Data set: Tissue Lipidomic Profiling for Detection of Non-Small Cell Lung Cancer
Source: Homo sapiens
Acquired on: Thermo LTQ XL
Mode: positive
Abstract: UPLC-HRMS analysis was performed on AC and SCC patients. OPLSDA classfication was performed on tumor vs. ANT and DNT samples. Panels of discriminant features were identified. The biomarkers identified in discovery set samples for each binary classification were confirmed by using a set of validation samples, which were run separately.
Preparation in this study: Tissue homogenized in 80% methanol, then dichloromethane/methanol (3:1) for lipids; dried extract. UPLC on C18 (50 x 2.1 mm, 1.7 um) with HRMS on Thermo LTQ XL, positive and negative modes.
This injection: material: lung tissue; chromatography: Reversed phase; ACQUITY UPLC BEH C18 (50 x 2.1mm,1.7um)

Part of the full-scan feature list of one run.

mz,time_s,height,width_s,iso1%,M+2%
802.5354,305,6.1e6,17,68,-
599.4091,305,4.2e6,8,-,-
363.2888,305,4.0e6,15,32,-
162.0759,305,3.7e6,11,-,-
737.5115,305,3.5e6,13,-,-
821.5295,305,3.4e6,12,-,-
819.5124,305,3.3e6,9,-,-
811.4860,305,2.9e6,8,-,-
793.4989,305,2.7e6,12,-,-
189.1354,305,2.3e6,20,-,-
749.5261,305,2.3e6,16,-,-
750.5405,305,2.2e6,15,-,-
201.6392,305,2.0e6,10,-,-
845.5282,305,2.0e6,11,-,-
236.1489,305,2.0e6,42,-,-
162.1122,305,2.0e6,18,-,-
785.5495,305,1.6e6,10,-,-
812.5787,305,1.5e6,16,-,-
829.6109,305,1.3e6,26,-,-
755.9822,305,1.2e6,16,-,-
104.1074,305,1.0e6,10,-,-
184.0681,305,8.4e5,16,-,-
826.5437,306,5.9e6,13,55,-
827.6612,306,4.9e6,12,40,29
736.5482,306,2.5e6,11,-,-
763.5069,306,2.0e6,26,-,-
889.6097,306,2.0e6,14,67,-
800.5442,306,1.3e6,16,-,-
649.5188,306,1.0e6,24,-,-
124.9999,307,6.8e6,20,-,-
838.6045,307,5.5e6,11,49,-
881.5136,307,5.0e6,6,-,-
816.5725,307,4.6e6,11,-,-
159.0416,307,4.0e6,17,-,-
185.0571,307,3.4e6,13,-,-
818.5667,307,2.7e6,11,-,-
840.5738,307,2.6e6,9,-,-
195.1354,307,2.4e6,9,-,-
387.2888,307,2.4e6,13,-,-
662.5109,307,1.8e6,11,-,-
